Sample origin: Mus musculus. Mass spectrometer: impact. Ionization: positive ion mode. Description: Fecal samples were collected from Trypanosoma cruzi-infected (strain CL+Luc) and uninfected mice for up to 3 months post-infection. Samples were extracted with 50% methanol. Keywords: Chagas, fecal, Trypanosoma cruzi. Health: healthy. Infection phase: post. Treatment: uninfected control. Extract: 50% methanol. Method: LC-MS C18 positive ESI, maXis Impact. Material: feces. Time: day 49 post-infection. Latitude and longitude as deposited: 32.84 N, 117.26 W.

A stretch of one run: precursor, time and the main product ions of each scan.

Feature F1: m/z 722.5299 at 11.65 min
87.0495 ... 24, 117.0958 ... 53, 175.1369 ... 36, 186.1289 ... 27, 215.1495 ... 24, 233.1798 ... 31, 313.2028 ... 31, 331.2125 ... 24, 351.2290 ... 34, 371.2448 ... 30, 380.2500 ... 60, 380.7527 ... 24, 389.2546 ... 68, 409.2705 ... 97, 409.7723 ... 32, 429.2860 ... 22, 438.2903 ... 100, 438.7940 ... 49, 447.2943 ... 85, 467.3122 ... 96, 467.8138 ... 49, 496.3340 ... 84, 496.8346 ... 42, 505.3360 ... 73, 525.3525 ... 65, 525.8555 ... 36, 554.3742 ... 44, 554.8763 ... 27, 563.3793 ... 57, 583.3951 ... 41, 612.4135 ... 21, 621.4199 ... 78, 679.4631 ... 77, 680.4630 ... 30, 720.8304 ... 52

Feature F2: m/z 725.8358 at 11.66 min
99.0865 ... 2, 117.0958 ... 5, 157.1089 ... 2, 175.1377 ... 4, 186.1286 ... 3, 233.1790 ... 2, 313.2020 ... 2, 331.2115 ... 2, 351.2295 ... 3, 371.2431 ... 2, 380.2490 ... 5, 389.2538 ... 5, 409.2693 ... 7, 409.7724 ... 4, 438.2906 ... 7, 438.7927 ... 4, 447.2947 ... 6, 467.3123 ... 7, 467.8125 ... 4, 496.3316 ... 7, 496.8362 ... 3, 505.3369 ... 6, 506.3395 ... 2, 525.3536 ... 5, 525.8549 ... 3, 554.3737 ... 4, 554.8768 ... 2, 563.3792 ... 4, 583.3940 ... 2, 612.4181 ... 2, 621.4188 ... 5, 679.4633 ... 6, 680.4645 ... 3, 706.1548 ... 2, 706.4849 ... 3, 725.8353 ... 100

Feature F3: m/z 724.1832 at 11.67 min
117.0958 ... 64, 157.1090 ... 22, 175.1375 ... 52, 186.1284 ... 38, 233.1784 ... 34, 313.2009 ... 31, 351.2294 ... 37, 371.2437 ... 27, 380.2490 ... 51, 389.2535 ... 62, 409.2705 ... 68, 409.7710 ... 37, 438.2923 ... 100, 438.7931 ... 41, 447.2940 ... 78, 448.2983 ... 24, 467.3123 ... 84, 467.8135 ... 45, 496.3342 ... 83, 496.8333 ... 43, 505.3367 ... 65, 525.3530 ... 55, 525.8558 ... 35, 554.3747 ... 41, 554.8779 ... 24, 563.3777 ... 63, 583.3968 ... 32, 612.4179 ... 24, 621.4208 ... 76, 679.4611 ... 75, 680.4675 ... 31, 706.1526 ... 24, 706.4891 ... 31, 720.8306 ... 23, 721.1641 ... 33, 721.4939 ... 26

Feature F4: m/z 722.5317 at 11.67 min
117.0962 ... 55, 157.1085 ... 26, 157.1268 ... 27, 175.1375 ... 46, 186.1282 ... 34, 233.1791 ... 28, 313.2026 ... 26, 331.2126 ... 28, 351.2286 ... 32, 371.2435 ... 27, 380.2503 ... 51, 380.7506 ... 25, 389.2541 ... 71, 409.2698 ... 81, 409.7722 ... 38, 438.2910 ... 98, 438.7934 ... 43, 447.2961 ... 91, 467.3114 ... 100, 467.8127 ... 46, 496.3332 ... 82, 496.8341 ... 42, 505.3349 ... 73, 525.3534 ... 67, 525.8564 ... 35, 554.3730 ... 53, 554.8773 ... 22, 563.3782 ... 55, 564.3824 ... 22, 583.3947 ... 28, 612.4195 ... 22, 621.4208 ... 63, 622.4260 ... 21, 679.4608 ... 81, 680.4664 ... 27, 720.8305 ... 25

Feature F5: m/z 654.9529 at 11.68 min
117.0966 ... 79, 226.9560 ... 89, 388.2488 ... 53, 410.2576 ... 76, 417.2650 ... 78, 446.2887 ... 53, 447.3012 ... 56, 468.3003 ... 58, 475.3079 ... 82, 482.3141 ... 63, 497.3265 ... 56, 504.3303 ... 63, 511.3460 ... 51, 511.8358 ... 51, 518.3434 ... 53, 519.3339 ... 72, 533.3478 ... 78, 548.3632 ... 54, 549.3577 ... 76, 563.3751 ... 66, 598.3996 ... 58, 637.4204 ... 53, 651.4283 ... 89, 652.4296 ... 100, 652.6842 ... 94, 652.9340 ... 88, 653.1949 ... 68, 653.4315 ... 52

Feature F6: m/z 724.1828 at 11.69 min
117.0961 ... 58, 157.1094 ... 25, 157.1263 ... 27, 175.1372 ... 39, 186.1286 ... 32, 233.1791 ... 25, 313.2020 ... 30, 331.2124 ... 20, 351.2295 ... 28, 371.2426 ... 27, 380.2500 ... 60, 380.7513 ... 21, 389.2536 ... 61, 409.2702 ... 82, 409.7704 ... 34, 429.2848 ... 22, 438.2900 ... 88, 438.7929 ... 47, 447.2944 ... 87, 448.2986 ... 24, 467.3120 ... 100, 467.8153 ... 45, 496.3313 ... 78, 496.8332 ... 35, 505.3359 ... 78, 506.3377 ... 25, 525.3526 ... 61, 525.8561 ... 38, 554.3760 ... 43, 554.8777 ... 37, 563.3786 ... 65, 583.3959 ... 39, 621.4186 ... 62, 622.4220 ... 23, 679.4603 ... 71, 680.4661 ... 27

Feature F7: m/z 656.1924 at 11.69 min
99.0863 ... 2, 117.0964 ... 3, 133.0915 ... 3, 157.1280 ... 3, 359.2242 ... 3, 361.2190 ... 3, 402.2596 ... 2, 419.2630 ... 3, 424.2786 ... 3, 431.2756 ... 3, 446.2896 ... 4, 447.2886 ... 3, 453.2983 ... 3, 461.2936 ... 3, 468.3034 ... 4, 475.3099 ... 4, 482.3204 ... 3, 489.3257 ... 3, 496.3315 ... 3, 511.3351 ... 3, 525.3488 ... 3, 525.8583 ... 3, 533.3528 ... 4, 540.3574 ... 5, 540.8636 ... 3, 554.8786 ... 3, 562.3706 ... 3, 569.3782 ... 4, 591.3890 ... 3, 598.4084 ... 3, 598.8975 ... 2, 606.4009 ... 3, 651.4288 ... 3, 653.4266 ... 3, 654.4309 ... 3, 656.1912 ... 100

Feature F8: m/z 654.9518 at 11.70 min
117.0960 ... 98, 226.9520 ... 52, 388.2438 ... 44, 395.2536 ... 44, 409.2739 ... 44, 417.2693 ... 44, 424.2739 ... 46, 424.7794 ... 41, 438.2929 ... 56, 446.2891 ... 70, 453.2990 ... 62, 460.3054 ... 49, 461.3029 ... 41, 468.3040 ... 40, 482.3136 ... 72, 490.3195 ... 43, 496.3237 ... 67, 497.3235 ... 63, 511.3355 ... 63, 518.3412 ... 47, 533.3456 ... 40, 540.3596 ... 48, 554.3735 ... 44, 562.3687 ... 45, 577.3776 ... 68, 598.4080 ... 45, 606.3956 ... 42, 652.4393 ... 100, 652.6906 ... 56, 652.9373 ... 45, 653.1957 ... 41

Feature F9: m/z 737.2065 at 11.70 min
99.0858 ... 41, 117.0966 ... 94, 175.1361 ... 61, 373.2434 ... 49, 375.2379 ... 64, 380.2512 ... 56, 389.2553 ... 51, 402.2624 ... 77, 409.2697 ... 61, 431.2821 ... 97, 431.7851 ... 42, 433.2785 ... 52, 438.2891 ... 91, 438.7921 ... 41, 447.2973 ... 75, 460.3043 ... 90, 460.8052 ... 42, 467.3123 ... 77, 467.8154 ... 43, 489.3206 ... 100, 489.8245 ... 42, 491.3220 ... 51, 496.3346 ... 88, 505.3378 ... 48, 518.3467 ... 80, 518.8497 ... 43, 525.3539 ... 61, 547.3663 ... 51, 549.3615 ... 49, 554.3747 ... 68, 563.3792 ... 46, 607.4052 ... 58, 621.4207 ... 71, 665.4487 ... 47, 679.4614 ... 58, 723.4927 ... 69

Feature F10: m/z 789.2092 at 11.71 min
99.0864 ... 3, 117.0954 ... 5, 175.1378 ... 3, 186.1290 ... 2, 233.1778 ... 2, 380.2490 ... 2, 388.2465 ... 4, 389.2559 ... 3, 405.2468 ... 3, 409.2703 ... 4, 417.2646 ... 3, 424.7783 ... 2, 438.2953 ... 4, 446.2869 ... 3, 447.2948 ... 3, 453.2974 ... 3, 467.3103 ... 4, 475.3102 ... 3, 496.3339 ... 4, 504.3271 ... 4, 505.3380 ... 4, 525.3504 ... 2, 533.3472 ... 3, 562.3717 ... 3, 563.3781 ... 4, 591.3938 ... 3, 679.4636 ... 2, 695.4559 ... 2, 725.4909 ... 3, 725.8359 ... 3, 737.5052 ... 3, 740.1747 ... 6, 740.5089 ... 7, 740.8521 ... 5, 753.4971 ... 2, 789.2088 ... 100

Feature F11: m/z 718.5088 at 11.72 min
99.0858 ... 20, 115.0809 ... 20, 117.0966 ... 71, 157.1084 ... 23, 157.1263 ... 28, 175.1376 ... 56, 186.1285 ... 27, 233.1782 ... 37, 313.2020 ... 23, 351.2299 ... 22, 371.2454 ... 23, 380.2499 ... 46, 389.2551 ... 59, 409.2726 ... 63, 409.7729 ... 28, 438.2928 ... 74, 438.7936 ... 28, 447.2963 ... 100, 467.3134 ... 71, 467.8148 ... 23, 496.3354 ... 61, 496.8362 ... 26, 505.3402 ... 68, 506.3423 ... 21, 525.3572 ... 36, 525.8592 ... 20, 554.3770 ... 33, 563.3795 ... 62, 564.3847 ... 20, 583.3970 ... 28, 621.4203 ... 58, 679.4634 ... 67, 680.4669 ... 21, 714.9839 ... 39, 715.2310 ... 28, 715.4820 ... 24

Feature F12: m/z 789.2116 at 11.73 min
99.0860 ... 3, 117.0977 ... 3, 157.1265 ... 2, 175.1376 ... 2, 186.1286 ... 2, 380.2519 ... 3, 388.2474 ... 3, 405.2484 ... 2, 409.2721 ... 3, 417.2668 ... 3, 438.2913 ... 3, 446.2894 ... 4, 447.2985 ... 2, 453.2997 ... 2, 467.3126 ... 3, 475.3079 ... 3, 489.3257 ... 3, 504.3297 ... 3, 505.3387 ... 3, 525.3553 ... 2, 533.3533 ... 4, 554.3716 ... 2, 562.3678 ... 2, 563.3786 ... 2, 620.4165 ... 3, 621.4158 ... 3, 637.4166 ... 2, 679.4689 ... 2, 725.4994 ... 3, 725.8383 ... 3, 737.5099 ... 3, 740.1781 ... 4, 740.5106 ... 6, 740.8453 ... 3, 753.5021 ... 2, 789.2107 ... 100

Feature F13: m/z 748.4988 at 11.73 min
447.2963 ... 3, 725.5018 ... 99, 725.8373 ... 100, 726.1720 ... 68, 726.5048 ... 39, 726.8398 ... 18, 727.1707 ... 6, 744.8423 ... 6, 745.1796 ... 5, 745.4994 ... 5, 745.8411 ... 4, 746.5072 ... 4

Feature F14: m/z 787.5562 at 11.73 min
99.0859 ... 77, 115.0808 ... 61, 117.0973 ... 87, 157.1268 ... 51, 175.1378 ... 91, 233.1794 ... 50, 371.2459 ... 49, 380.2489 ... 52, 388.2470 ... 77, 389.2555 ... 50, 409.2718 ... 50, 417.2688 ... 88, 438.2945 ... 60, 446.2888 ... 76, 447.2963 ... 68, 467.3130 ... 61, 475.3102 ... 64, 475.8150 ... 49, 496.3304 ... 72, 504.3287 ... 83, 505.3376 ... 71, 525.3588 ... 52, 533.3526 ... 67, 554.3750 ... 49, 563.3873 ... 56, 591.3931 ... 58, 620.4136 ... 58, 621.4191 ... 54, 679.4675 ... 79, 725.8352 ... 46, 737.5004 ... 67, 740.1809 ... 90, 740.5053 ... 100, 740.8478 ... 68, 753.4937 ... 52, 785.5280 ... 47

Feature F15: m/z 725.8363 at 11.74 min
99.0857 ... 1, 117.0962 ... 3, 157.1100 ... 2, 175.1372 ... 3, 186.1296 ... 2, 233.1781 ... 2, 313.2024 ... 2, 351.2294 ... 2, 371.2465 ... 2, 380.2505 ... 4, 380.7524 ... 2, 389.2550 ... 4, 409.2709 ... 6, 409.7736 ... 3, 438.2923 ... 7, 438.7933 ... 4, 447.2963 ... 6, 448.3011 ... 2, 467.3125 ... 7, 467.8152 ... 4, 496.3341 ... 6, 496.8351 ... 3, 505.3384 ... 5, 506.3421 ... 1, 525.3553 ... 5, 525.8562 ... 3, 554.3752 ... 3, 554.8789 ... 2, 563.3808 ... 4, 583.3974 ... 3, 583.9003 ... 2, 612.4188 ... 2, 621.4211 ... 4, 679.4627 ... 6, 680.4695 ... 2, 725.8367 ... 100

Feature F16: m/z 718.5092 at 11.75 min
115.0808 ... 28, 117.0964 ... 90, 157.1097 ... 32, 157.1271 ... 29, 175.1372 ... 50, 186.1290 ... 29, 233.1782 ... 40, 313.2027 ... 28, 351.2292 ... 33, 371.2446 ... 29, 380.2527 ... 48, 380.7516 ... 26, 389.2545 ... 68, 409.2717 ... 86, 409.7738 ... 28, 429.2855 ... 25, 438.2927 ... 97, 438.7922 ... 35, 447.2962 ... 100, 467.3133 ... 92, 467.8161 ... 42, 496.3348 ... 78, 496.8379 ... 33, 505.3398 ... 89, 525.3579 ... 80, 525.8581 ... 28, 554.3763 ... 41, 563.3785 ... 75, 583.3945 ... 29, 612.4202 ... 26, 621.4221 ... 75, 679.4647 ... 76, 680.4642 ... 25, 714.9796 ... 49, 715.2318 ... 37, 715.4791 ... 27

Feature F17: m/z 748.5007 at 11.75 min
725.5030 ... 86, 725.8356 ... 100, 726.1704 ... 64, 726.5052 ... 36, 726.8446 ... 14, 727.1664 ... 7, 744.8396 ... 8, 745.1752 ... 9, 745.5110 ... 6, 745.8508 ... 3, 746.1720 ... 2

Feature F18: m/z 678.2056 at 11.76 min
117.0954 ... 7, 144.0824 ... 7, 175.1385 ... 6, 226.9549 ... 4, 313.2037 ... 4, 389.2531 ... 5, 409.2693 ... 10, 409.7739 ... 5, 438.2910 ... 8, 460.3018 ... 4, 467.3149 ... 8, 467.8095 ... 6, 489.3279 ... 4, 491.3026 ... 4, 496.3310 ... 9, 496.8358 ... 5, 525.3515 ... 8, 525.8607 ... 7, 549.3495 ... 6, 553.3216 ... 4, 554.3869 ... 7, 578.3720 ... 5, 583.4020 ... 7, 607.3923 ... 8, 611.3653 ... 5, 621.4158 ... 4, 659.4548 ... 5, 675.4515 ... 6, 675.9570 ... 6, 676.4567 ... 4, 678.2086 ... 100

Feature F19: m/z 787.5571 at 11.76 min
99.0868 ... 52, 117.0963 ... 100, 157.1087 ... 45, 157.1278 ... 48, 175.1376 ... 66, 233.1780 ... 49, 347.2085 ... 50, 388.2575 ... 54, 389.2539 ... 62, 405.2480 ... 55, 409.2746 ... 45, 417.2704 ... 44, 438.2899 ... 81, 446.2864 ... 53, 447.2962 ... 62, 467.3155 ... 82, 475.3105 ... 98, 496.3388 ... 59, 504.3309 ... 74, 505.3407 ... 46, 533.3517 ... 72, 562.3729 ... 50, 563.3781 ... 55, 583.4009 ... 52, 591.3939 ... 69, 621.4224 ... 55, 637.4252 ... 43, 679.4625 ... 69, 725.5032 ... 66, 725.8384 ... 63, 737.4982 ... 56, 740.1760 ... 58, 740.5096 ... 58, 740.8452 ... 91, 753.5004 ... 44, 785.5222 ... 52

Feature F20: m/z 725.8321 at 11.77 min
117.0951 ... 3, 157.1074 ... 2, 157.1265 ... 2, 175.1368 ... 2, 186.1279 ... 2, 233.1768 ... 2, 313.2003 ... 2, 331.2109 ... 1, 351.2274 ... 2, 371.2416 ... 2, 380.2476 ... 4, 380.7501 ... 2, 389.2532 ... 4, 409.2683 ... 5, 409.7685 ... 3, 429.2836 ... 1, 438.2883 ... 6, 438.7902 ... 3, 447.2927 ... 5, 467.3091 ... 7, 467.8119 ... 3, 496.3297 ... 5, 496.8326 ... 3, 505.3344 ... 4, 525.3513 ... 4, 525.8522 ... 3, 554.3724 ... 4, 554.8743 ... 2, 563.3760 ... 4, 583.3929 ... 2, 612.4128 ... 2, 621.4171 ... 4, 622.4221 ... 1, 679.4596 ... 5, 680.4623 ... 2, 725.8319 ... 100

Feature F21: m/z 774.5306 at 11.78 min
117.0953 ... 4, 175.1365 ... 3, 380.2498 ... 2, 380.7494 ... 2, 389.2511 ... 3, 409.2707 ... 4, 419.2612 ... 3, 424.2733 ... 3, 438.2927 ... 3, 438.7925 ... 2, 447.2940 ... 3, 453.2967 ... 4, 467.3114 ... 3, 482.3186 ... 3, 496.3290 ... 4, 505.3360 ... 3, 511.3362 ... 4, 511.8359 ... 2, 525.3560 ... 2, 525.8549 ... 2, 540.3528 ... 3, 554.3684 ... 2, 563.3767 ... 2, 569.3741 ... 2, 598.3992 ... 2, 598.9014 ... 3, 621.4171 ... 2, 679.4585 ... 3, 725.4986 ... 9, 725.8331 ... 14, 726.1689 ... 9, 726.5039 ... 3, 726.8349 ... 2, 737.5026 ... 4, 767.5076 ... 2, 774.5313 ... 100

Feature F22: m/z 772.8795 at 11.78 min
99.0845 ... 22, 117.0962 ... 37, 175.1376 ... 25, 226.9530 ... 26, 366.2315 ... 17, 395.2509 ... 26, 409.2686 ... 26, 419.2620 ... 23, 424.2744 ... 34, 424.7763 ... 19, 438.2903 ... 23, 447.2917 ... 30, 453.2921 ... 33, 467.3093 ... 26, 477.3097 ... 17, 482.3156 ... 31, 496.3305 ... 20, 496.8322 ... 15, 505.3344 ... 24, 511.3383 ... 42, 511.8354 ... 17, 525.3486 ... 27, 540.8611 ... 15, 563.3747 ... 17, 569.3792 ... 18, 621.4159 ... 22, 651.4268 ... 15, 679.4591 ... 18, 709.4675 ... 16, 725.4977 ... 85, 725.8324 ... 100, 726.1658 ... 71, 726.5020 ... 31, 737.5026 ... 23, 767.5170 ... 31, 769.5121 ... 19

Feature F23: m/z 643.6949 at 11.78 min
157.1249 ... 16, 366.2336 ... 15, 402.2632 ... 34, 424.2766 ... 19, 438.2882 ... 22, 439.2837 ... 17, 453.2986 ... 15, 460.3012 ... 16, 467.3107 ... 20, 468.2972 ... 15, 475.3189 ... 15, 482.3170 ... 22, 496.3313 ... 26, 497.3211 ... 18, 504.3338 ... 15, 504.8287 ... 19, 525.3537 ... 25, 555.3603 ... 15, 569.3877 ... 18, 570.3717 ... 17, 583.3952 ... 19, 584.3902 ... 19, 607.4023 ... 16, 640.4141 ... 52, 640.9131 ... 100, 641.4152 ... 36, 641.9161 ... 35

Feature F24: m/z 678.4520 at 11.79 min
117.0946 ... 6, 144.0821 ... 8, 186.1242 ... 6, 380.2448 ... 8, 389.2511 ... 6, 409.2741 ... 8, 417.2635 ... 10, 433.2661 ... 7, 438.2896 ... 11, 438.7865 ... 8, 439.2919 ... 7, 460.3049 ... 7, 467.3154 ... 15, 467.8062 ... 7, 491.3102 ... 7, 496.3252 ... 10, 505.3375 ... 6, 518.3469 ... 6, 525.3411 ... 8, 525.8497 ... 8, 549.3385 ... 6, 554.8719 ... 8, 583.8868 ... 7, 612.4148 ... 7, 636.4084 ... 6, 645.1748 ... 9, 658.9325 ... 7, 669.4056 ... 7, 671.4449 ... 6, 675.4542 ... 12, 676.4521 ... 11, 678.4524 ... 100

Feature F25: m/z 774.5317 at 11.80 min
99.0850 ... 2, 117.0960 ... 5, 175.1352 ... 3, 226.9539 ... 2, 366.2326 ... 2, 380.2455 ... 2, 389.2531 ... 2, 395.2490 ... 3, 409.2653 ... 3, 419.2603 ... 3, 424.2732 ... 4, 438.2895 ... 5, 447.2929 ... 4, 453.2923 ... 5, 453.7986 ... 2, 467.3057 ... 4, 477.3017 ... 2, 482.3122 ... 4, 496.3267 ... 4, 505.3316 ... 3, 511.3336 ... 3, 511.8376 ... 2, 525.3499 ... 3, 540.3549 ... 4, 554.3705 ... 2, 569.3716 ... 3, 598.3977 ... 2, 651.4227 ... 2, 679.4582 ... 2, 725.4930 ... 10, 725.8300 ... 14, 726.1653 ... 9, 726.5019 ... 4, 737.4990 ... 5, 767.5104 ... 4, 774.5283 ... 100

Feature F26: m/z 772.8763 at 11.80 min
115.0791 ... 18, 117.0959 ... 25, 157.1244 ... 23, 175.1381 ... 24, 226.9538 ... 27, 389.2520 ... 20, 395.2493 ... 21, 409.2699 ... 25, 419.2622 ... 19, 424.2731 ... 23, 438.2883 ... 38, 438.7889 ... 20, 447.2930 ... 24, 453.2954 ... 31, 453.7945 ... 17, 467.3096 ... 29, 482.3130 ... 27, 482.8132 ... 24, 496.3282 ... 31, 505.3322 ... 28, 511.3329 ... 34, 518.3421 ... 17, 525.3477 ... 35, 540.3566 ... 21, 563.3724 ... 29, 569.3735 ... 21, 621.4175 ... 18, 651.4244 ... 17, 679.4524 ... 18, 709.4666 ... 24, 725.4949 ... 100, 725.8315 ... 94, 726.1669 ... 54, 726.4977 ... 21, 737.4983 ... 27, 767.5081 ... 22

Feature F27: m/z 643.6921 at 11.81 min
380.2469 ... 29, 388.2395 ... 24, 402.2575 ... 28, 409.2629 ... 26, 410.2540 ... 23, 424.2737 ... 26, 431.2807 ... 30, 438.2876 ... 43, 438.7920 ... 30, 453.2866 ... 32, 467.3047 ... 59, 483.3091 ... 28, 489.3205 ... 30, 490.3117 ... 49, 496.3265 ... 59, 504.3274 ... 28, 512.3243 ... 26, 518.3328 ... 29, 519.3298 ... 24, 525.3508 ... 38, 540.3545 ... 27, 547.3589 ... 26, 554.8693 ... 33, 570.3784 ... 23, 577.3722 ... 28, 599.3865 ... 29, 600.3978 ... 24, 640.4134 ... 67, 640.9106 ... 100, 641.4210 ... 79, 641.9341 ... 45

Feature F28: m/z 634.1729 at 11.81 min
90.9808 ... 7, 158.9679 ... 10, 226.9539 ... 29, 359.2198 ... 3, 395.2531 ... 3, 417.2639 ... 2, 417.7635 ... 2, 424.7815 ... 2, 431.2856 ... 3, 432.2725 ... 3, 438.2872 ... 3, 447.2850 ... 3, 460.3015 ... 4, 461.7883 ... 2, 475.8081 ... 2, 489.3146 ... 3, 489.8276 ... 3, 519.3351 ... 3, 533.3468 ... 3, 533.8533 ... 2, 554.3716 ... 2, 554.8718 ... 2, 569.3729 ... 3, 613.9165 ... 2, 621.4123 ... 2, 627.4105 ... 3, 630.6703 ... 3, 631.3986 ... 10, 632.4099 ... 6, 634.1742 ... 100

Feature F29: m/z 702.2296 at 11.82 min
115.0784 ... 13, 117.0950 ... 23, 133.0891 ... 18, 157.1099 ... 14, 157.1258 ... 18, 158.9686 ... 24, 175.1370 ... 19, 226.9550 ... 100, 409.2703 ... 16, 438.2924 ... 14, 441.2744 ... 14, 447.2936 ... 16, 467.3056 ... 20, 468.3013 ... 18, 505.3333 ... 16, 519.3428 ... 18, 599.3871 ... 16, 621.4128 ... 14, 650.9160 ... 16, 656.9497 ... 13, 681.9568 ... 15, 682.2061 ... 14, 698.4511 ... 19, 698.9500 ... 44, 699.4544 ... 42, 699.9612 ... 17, 700.2130 ... 36, 700.4558 ... 22, 700.7141 ... 20

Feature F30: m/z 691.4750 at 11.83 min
87.0498 ... 18, 90.9819 ... 22, 117.0982 ... 25, 151.0888 ... 16, 226.9535 ... 49, 373.2348 ... 20, 409.2673 ... 24, 439.2756 ... 18, 461.2907 ... 25, 468.2971 ... 23, 482.3152 ... 17, 490.3186 ... 17, 497.3274 ... 17, 504.3308 ... 16, 511.3320 ... 20, 526.3424 ... 21, 533.3467 ... 21, 541.3433 ... 17, 554.3680 ... 18, 562.3746 ... 17, 584.8887 ... 18, 598.3950 ... 22, 613.4036 ... 19, 656.1942 ... 19, 667.4449 ... 20, 670.9636 ... 17, 679.4484 ... 17, 688.7064 ... 23, 688.9559 ... 49, 689.2059 ... 100, 689.4532 ... 94, 689.7098 ... 37, 689.9685 ... 21

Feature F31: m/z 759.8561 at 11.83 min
99.0866 ... 3, 117.0956 ... 9, 175.1362 ... 4, 186.1296 ... 3, 226.9548 ... 5, 373.2382 ... 3, 380.2478 ... 4, 402.2617 ... 5, 409.2695 ... 3, 431.2823 ... 4, 433.2796 ... 3, 438.2866 ... 6, 447.2947 ... 3, 460.3042 ... 5, 467.3091 ... 4, 489.3246 ... 6, 491.3190 ... 3, 496.3297 ... 5, 505.3306 ... 3, 518.3467 ... 4, 525.3527 ... 4, 554.3702 ... 3, 563.3763 ... 4, 583.3960 ... 3, 621.4130 ... 4, 665.4474 ... 3, 679.4655 ... 3, 737.5088 ... 6, 740.1746 ... 8, 740.5099 ... 11, 740.8425 ... 7, 741.1855 ... 3, 756.4964 ... 4, 756.9892 ... 3, 757.4948 ... 3, 759.8551 ... 100

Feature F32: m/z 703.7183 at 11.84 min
99.0844 ... 6, 117.0956 ... 7, 133.0915 ... 8, 157.1245 ... 5, 158.9688 ... 7, 175.1391 ... 6, 186.1299 ... 5, 226.9535 ... 31, 316.1923 ... 5, 389.2492 ... 5, 424.2722 ... 5, 432.2738 ... 7, 438.2850 ... 5, 446.2833 ... 6, 447.2892 ... 4, 467.3109 ... 7, 475.3010 ... 5, 482.3187 ... 5, 490.3116 ... 5, 504.8182 ... 5, 505.3340 ... 5, 511.3372 ... 5, 525.3503 ... 4, 541.3469 ... 4, 613.4002 ... 5, 679.4475 ... 9, 700.2081 ... 6, 700.4595 ... 4, 701.4814 ... 6, 703.7209 ... 100

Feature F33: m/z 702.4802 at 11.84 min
99.0853 ... 22, 158.9676 ... 30, 175.1369 ... 23, 186.1255 ... 30, 197.1192 ... 18, 226.9553 ... 100, 313.2026 ... 19, 362.9279 ... 18, 389.2497 ... 23, 417.2631 ... 18, 438.2852 ... 32, 447.2915 ... 19, 468.2960 ... 18, 511.3381 ... 19, 525.3510 ... 35, 540.3553 ... 27, 554.8723 ... 20, 562.3671 ... 21, 563.3769 ... 24, 642.4236 ... 19, 679.4503 ... 30, 681.9641 ... 33, 682.2077 ... 19, 682.4619 ... 18, 698.9504 ... 30, 699.4530 ... 61, 699.9613 ... 30, 700.2178 ... 45, 700.4653 ... 22, 702.4769 ... 23

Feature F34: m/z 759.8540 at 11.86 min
117.0966 ... 4, 157.1271 ... 3, 226.9532 ... 3, 373.2427 ... 3, 380.2502 ... 3, 389.2549 ... 3, 402.2620 ... 5, 402.7643 ... 3, 409.2698 ... 3, 431.2819 ... 5, 431.7791 ... 3, 433.2773 ... 3, 438.2925 ... 5, 438.7906 ... 3, 447.2954 ... 3, 460.3043 ... 4, 467.3086 ... 4, 489.3258 ... 6, 496.3346 ... 5, 496.8317 ... 3, 505.3342 ... 4, 518.3458 ... 4, 525.8550 ... 4, 547.3692 ... 3, 563.3754 ... 4, 583.3929 ... 3, 607.4046 ... 3, 665.4434 ... 3, 723.4810 ... 4, 737.5062 ... 4, 740.1751 ... 5, 740.5034 ... 6, 740.8519 ... 3, 756.4969 ... 3, 756.9896 ... 3, 759.8542 ... 100

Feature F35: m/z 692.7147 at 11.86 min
117.0980 ... 8, 177.1156 ... 5, 216.9281 ... 6, 226.9579 ... 8, 388.2433 ... 5, 389.2488 ... 4, 403.2476 ... 4, 410.2576 ... 4, 417.2630 ... 4, 424.2774 ... 5, 431.2809 ... 4, 447.2909 ... 6, 453.2940 ... 5, 467.3086 ... 5, 475.3036 ... 5, 490.3169 ... 4, 497.3212 ... 4, 504.3250 ... 5, 526.3453 ... 5, 540.3605 ... 4, 569.3759 ... 5, 577.3792 ... 4, 583.3910 ... 4, 591.3951 ... 4, 592.3822 ... 5, 598.9031 ... 5, 678.4479 ... 4, 678.7211 ... 4, 689.2078 ... 7, 689.4538 ... 6, 692.7126 ... 100

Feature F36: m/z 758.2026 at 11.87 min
99.0869 ... 46, 117.0969 ... 85, 175.1349 ... 52, 186.1267 ... 57, 233.1763 ... 55, 380.2534 ... 52, 389.2508 ... 52, 402.2585 ... 55, 431.2839 ... 65, 433.2785 ... 54, 438.2904 ... 85, 438.7867 ... 52, 447.2951 ... 61, 460.3005 ... 81, 467.3080 ... 95, 467.8136 ... 62, 489.3212 ... 64, 496.3320 ... 49, 505.3369 ... 65, 518.3453 ... 82, 525.3497 ... 51, 547.3637 ... 58, 549.3638 ... 69, 563.3704 ... 46, 583.3929 ... 50, 607.4088 ... 66, 665.4390 ... 49, 679.4613 ... 74, 737.4989 ... 75, 740.1735 ... 66, 740.5106 ... 70, 754.8445 ... 76, 755.1863 ... 100, 755.5219 ... 68, 755.8538 ... 59, 756.4940 ... 97

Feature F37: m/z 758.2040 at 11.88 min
99.0859 ... 50, 115.0802 ... 42, 117.0965 ... 82, 175.1377 ... 49, 233.1783 ... 53, 313.2011 ... 42, 373.2409 ... 45, 389.2496 ... 61, 402.2632 ... 82, 409.2705 ... 70, 431.2824 ... 100, 433.2800 ... 45, 438.2893 ... 98, 447.2947 ... 63, 460.3043 ... 69, 467.3132 ... 78, 467.8154 ... 48, 489.3222 ... 92, 496.3300 ... 79, 505.3357 ... 53, 518.3453 ... 77, 518.8477 ... 45, 525.3513 ... 48, 547.3682 ... 56, 549.3605 ... 45, 554.3742 ... 59, 563.3767 ... 46, 607.4026 ... 54, 665.4443 ... 47, 679.4606 ... 66, 723.4844 ... 62, 737.5065 ... 71, 740.5095 ... 62, 754.8509 ... 44, 755.1783 ... 62, 756.4940 ... 62

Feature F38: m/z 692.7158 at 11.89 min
115.0791 ... 4, 133.0910 ... 3, 175.1357 ... 4, 226.9555 ... 6, 381.2410 ... 3, 389.2440 ... 3, 410.2661 ... 4, 417.2627 ... 3, 439.2825 ... 4, 453.2921 ... 3, 454.2924 ... 3, 461.2882 ... 3, 467.3051 ... 4, 475.3093 ... 3, 482.3172 ... 5, 490.3144 ... 4, 497.3260 ... 3, 504.3291 ... 3, 512.3300 ... 3, 519.3401 ... 3, 525.3400 ... 4, 533.8473 ... 4, 534.3423 ... 3, 540.3609 ... 3, 548.3559 ... 4, 554.3754 ... 5, 607.3929 ... 3, 613.4067 ... 4, 620.4099 ... 3, 656.4337 ... 4, 678.4630 ... 4, 681.4395 ... 3, 689.2158 ... 5, 689.4521 ... 6, 690.4526 ... 4, 692.7139 ... 100

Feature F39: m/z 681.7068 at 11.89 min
157.1252 ... 3, 226.9525 ... 3, 388.2433 ... 4, 391.2314 ... 3, 395.2548 ... 4, 417.2684 ... 4, 424.2731 ... 3, 439.2790 ... 5, 449.2705 ... 4, 461.2950 ... 4, 468.2999 ... 5, 475.3072 ... 6, 497.3217 ... 4, 504.3237 ... 4, 519.3344 ... 4, 526.3456 ... 3, 533.3519 ... 4, 540.3636 ... 4, 555.3649 ... 5, 562.3672 ... 3, 577.3814 ... 3, 584.3832 ... 3, 584.8874 ... 3, 599.3904 ... 3, 606.3997 ... 5, 642.4248 ... 4, 666.9586 ... 3, 667.4406 ... 4, 678.2015 ... 12, 678.4517 ... 13, 678.7069 ... 10, 678.9576 ... 4, 679.4154 ... 4, 679.4614 ... 6, 681.7087 ... 100

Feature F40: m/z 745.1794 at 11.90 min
87.0493 ... 3, 99.0858 ... 2, 115.0803 ... 3, 117.0957 ... 8, 175.1370 ... 3, 186.1270 ... 4, 351.2261 ... 3, 371.2430 ... 3, 380.2478 ... 4, 389.2516 ... 5, 409.2696 ... 5, 409.7743 ... 3, 438.2914 ... 10, 438.7905 ... 3, 447.2948 ... 6, 467.3133 ... 9, 467.8136 ... 3, 496.3311 ... 7, 496.8362 ... 4, 505.3364 ... 4, 525.3546 ... 5, 525.8574 ... 3, 554.3735 ... 5, 554.8749 ... 3, 563.3745 ... 5, 583.3983 ... 3, 621.4217 ... 5, 679.4608 ... 6, 725.4984 ... 34, 725.8339 ... 39, 726.1698 ... 19, 726.4992 ... 11, 726.8370 ... 7, 737.5010 ... 8, 741.5132 ... 4, 745.1807 ... 100
